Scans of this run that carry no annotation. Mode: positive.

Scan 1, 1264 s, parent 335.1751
strong (>30%): 279.093 317.228
medium (5-30%): 95.070 109.057 123.096 137.057 149.093 151.046 165.105 179.171 193.089 195.132 207.138 219.112 221.234 223.050 237.208 243.135 251.178 265.173 271.158 277.226 281.124 289.245 291.243 299.234
weak (<5%): 163.146 191.172 209.150 231.186 305.226 318.255

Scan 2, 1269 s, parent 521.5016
strong (>30%): 280.231
medium (5-30%): 242.231 245.207 263.189 461.410 503.412 504.377
weak (<5%): 463.420

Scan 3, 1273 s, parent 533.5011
strong (>30%): 254.195 280.219
medium (5-30%): 245.103 263.178 497.340 515.439 516.454

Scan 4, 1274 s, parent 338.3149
strong (>30%): 296.307 320.354 321.359
medium (5-30%): 138.119 190.171 196.208 200.240 210.167 212.071 224.186 226.087 228.101 233.198 238.174 240.193 242.251 254.218 267.210 268.204 276.346 278.257 281.299 282.274 292.275 302.334 303.355 310.309
weak (<5%): 135.118 137.091 142.146 169.983 198.033 236.198

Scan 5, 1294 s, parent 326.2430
strong (>30%): 298.278 308.233 326.243
medium (5-30%): 291.254 307.332 309.273
weak (<5%): 266.244 267.143

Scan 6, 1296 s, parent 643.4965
strong (>30%): 445.316 531.376 643.500
medium (5-30%): 377.253 475.314 489.378 501.378 557.440
weak (<5%): 402.261

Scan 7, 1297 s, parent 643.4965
strong (>30%): 531.429
medium (5-30%): 378.352 445.354 557.504

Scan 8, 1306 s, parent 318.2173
strong (>30%): 191.223 263.151 286.254 290.277 299.350 301.296
medium (5-30%): 80.972 111.072 113.043 128.929 131.091 135.082 149.173 198.039 203.221 205.194 206.231 217.226 233.177 234.197 241.245 245.255 246.270 247.235 248.281 255.302 257.216 258.176 260.282 261.200 264.919 275.302 276.336 282.328 283.300 291.220

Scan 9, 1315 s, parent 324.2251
strong (>30%): 212.201 226.176 240.300 268.227 282.310 306.278
medium (5-30%): 83.113 86.081 97.110 123.117 125.131 156.162 170.175 184.209 198.181 236.199 254.312 264.248 265.323 266.310 288.321 289.318 296.335 305.322 307.273
weak (<5%): 128.173 287.260

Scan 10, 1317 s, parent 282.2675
strong (>30%): 246.244 264.269 265.239
medium (5-30%): 247.242 263.310

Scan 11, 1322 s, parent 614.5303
strong (>30%): 475.462 502.480
medium (5-30%): 460.558 476.484 501.498 503.497 596.530 597.538
weak (<5%): 140.020

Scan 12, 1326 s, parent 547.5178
strong (>30%): 268.195 280.214
medium (5-30%): 245.135 263.180

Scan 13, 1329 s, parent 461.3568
strong (>30%): 373.454 443.414
medium (5-30%): 271.314 295.316 296.325 303.260 338.319 348.305 366.245 399.458 401.416 403.323 405.057 415.383 417.463 418.319 425.487 426.342 442.693 444.437
weak (<5%): 195.190 255.204 349.346

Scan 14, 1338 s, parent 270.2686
strong (>30%): 235.221 252.242 253.240
medium (5-30%): 233.225 234.255

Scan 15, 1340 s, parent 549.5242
strong (>30%): 269.251 280.254 281.259 282.251
medium (5-30%): 246.270 263.186 264.217 265.228 268.240 270.252 489.408 531.456 532.476

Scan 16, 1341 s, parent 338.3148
strong (>30%): 226.134 282.339 296.293 320.321
medium (5-30%): 102.132 184.148 198.173 200.084 212.079 235.100 240.195 242.177 251.174 254.239 266.186 268.251 278.203 279.139 280.267 302.322 303.335 310.333 321.280 334.042
weak (<5%): 137.098 170.053 193.183 208.227 249.174 274.157 292.234 322.346

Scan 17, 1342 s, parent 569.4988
strong (>30%): 484.153 511.370 551.398 552.417 560.968
medium (5-30%): 194.945 283.257 289.772 301.218 302.284 315.296 337.255 363.396 375.365 383.364 437.521 447.540 465.334 469.378 481.364 483.431 485.272 488.211 493.331 495.367 508.335 509.363 510.477 512.204 524.438 525.488 526.385 527.486 533.545 534.499 553.525

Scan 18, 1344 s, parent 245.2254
strong (>30%): 121.043 133.048 147.080 149.074 161.098 163.098 175.135 189.168 217.175
medium (5-30%): 81.007 95.054 105.050 107.005 109.073 119.036 123.084 135.053 137.051 151.174 177.125 203.149

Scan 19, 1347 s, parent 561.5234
strong (>30%): 280.209 281.216 282.211
medium (5-30%): 246.253 263.189 264.141 265.209 501.314 503.371 526.507 543.391 544.477
weak (<5%): 427.302 461.426 487.354

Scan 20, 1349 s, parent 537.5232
strong (>30%): 104.106 184.073 281.051 282.050 405.334 416.037 419.851 463.373 477.393 478.865
medium (5-30%): 105.110 110.946 128.953 149.045 171.184 185.076 201.086 233.757 242.013 242.890 268.271 299.060 300.062 304.904 322.917 365.313 403.491

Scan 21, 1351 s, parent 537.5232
strong (>30%): 268.264 269.269 270.267
medium (5-30%): 519.488 520.286
weak (<5%): 477.441

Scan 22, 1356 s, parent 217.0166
strong (>30%): 119.111 133.032 147.063 155.113 157.156 161.195 173.038 175.160 199.084
medium (5-30%): 105.061 111.107 117.104 129.058 135.161 176.066 189.221 199.993
weak (<5%): 145.119

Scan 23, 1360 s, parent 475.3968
strong (>30%): 321.314 363.301
medium (5-30%): 209.133 403.418 460.403

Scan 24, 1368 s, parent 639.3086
strong (>30%): 527.185 583.248
medium (5-30%): 338.027 393.086 394.089 395.091 526.183 582.245 639.311
weak (<5%): 337.024 471.123

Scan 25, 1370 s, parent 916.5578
strong (>30%): 581.242 637.305
medium (5-30%): 393.086 525.179

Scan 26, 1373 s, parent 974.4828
strong (>30%): 637.334 656.580
medium (5-30%): 208.991 638.353 639.430 654.311 657.376 659.312 789.542 825.432 826.691 881.013
weak (<5%): 583.350

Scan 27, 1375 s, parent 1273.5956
strong (>30%): 581.242
medium (5-30%): 393.087 525.177 637.304
weak (<5%): 337.023

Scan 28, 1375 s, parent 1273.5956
strong (>30%): 581.327 637.372
medium (5-30%): 525.260

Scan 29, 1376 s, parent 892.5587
strong (>30%): 525.179 581.242
medium (5-30%): 256.263 337.023 393.086 469.121 637.302

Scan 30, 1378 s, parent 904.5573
strong (>30%): 581.242 637.304
medium (5-30%): 393.086 525.179

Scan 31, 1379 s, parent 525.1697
strong (>30%): 469.118
medium (5-30%): 239.047 337.024 413.056 470.121
weak (<5%): 393.087

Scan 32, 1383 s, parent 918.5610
strong (>30%): 637.467 638.450 639.382
medium (5-30%): 280.265
weak (<5%): 281.263 582.366

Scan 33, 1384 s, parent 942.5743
strong (>30%): 525.179 581.242
medium (5-30%): 337.023 393.086 469.116 637.305

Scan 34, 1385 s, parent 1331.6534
strong (>30%): 905.524 1013.529 1246.650 1247.312 1313.024
medium (5-30%): 661.523 694.518 739.755 988.602 1012.457 1209.152 1269.689 1270.592 1278.075 1289.463 1295.390 1296.398 1297.144

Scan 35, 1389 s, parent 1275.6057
strong (>30%): 581.276 582.272 637.345 638.336 639.328
medium (5-30%): 525.170 526.184 583.266
weak (<5%): 527.215

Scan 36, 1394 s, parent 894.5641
strong (>30%): 638.403 639.308
medium (5-30%): 637.450

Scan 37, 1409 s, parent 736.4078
strong (>30%): 692.287 718.672
medium (5-30%): 184.023 394.383 421.443 433.131 457.185 481.077 541.557 542.560 566.744 604.807 606.315 608.993 612.828 614.445 625.590 630.182 637.247 650.801 651.446 660.537 664.778 672.423 675.632 676.596 677.569 678.485 679.258 680.219 681.241 700.280 704.582 706.478 719.442 720.635

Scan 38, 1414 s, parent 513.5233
strong (>30%): 256.263 257.267 258.270
weak (<5%): 411.254

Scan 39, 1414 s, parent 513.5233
strong (>30%): 256.249 257.234 258.242

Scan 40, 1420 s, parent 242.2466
strong (>30%): 224.042 225.200
medium (5-30%): 57.089 71.068 80.955 88.057 102.064 116.102 128.052 155.962 172.178 182.195 184.151 186.098 187.048 200.199 205.125 206.212
weak (<5%): 84.012 149.100 171.121 183.092 195.203 199.095

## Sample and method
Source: Homo sapiens
Mass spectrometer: LTQ Orbitrap Velos
Sample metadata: method: lipidomics, positive mode; material: Calu-3 2B4 cells; time: 18 hours; treatment: icMERS-CoV infection
Project: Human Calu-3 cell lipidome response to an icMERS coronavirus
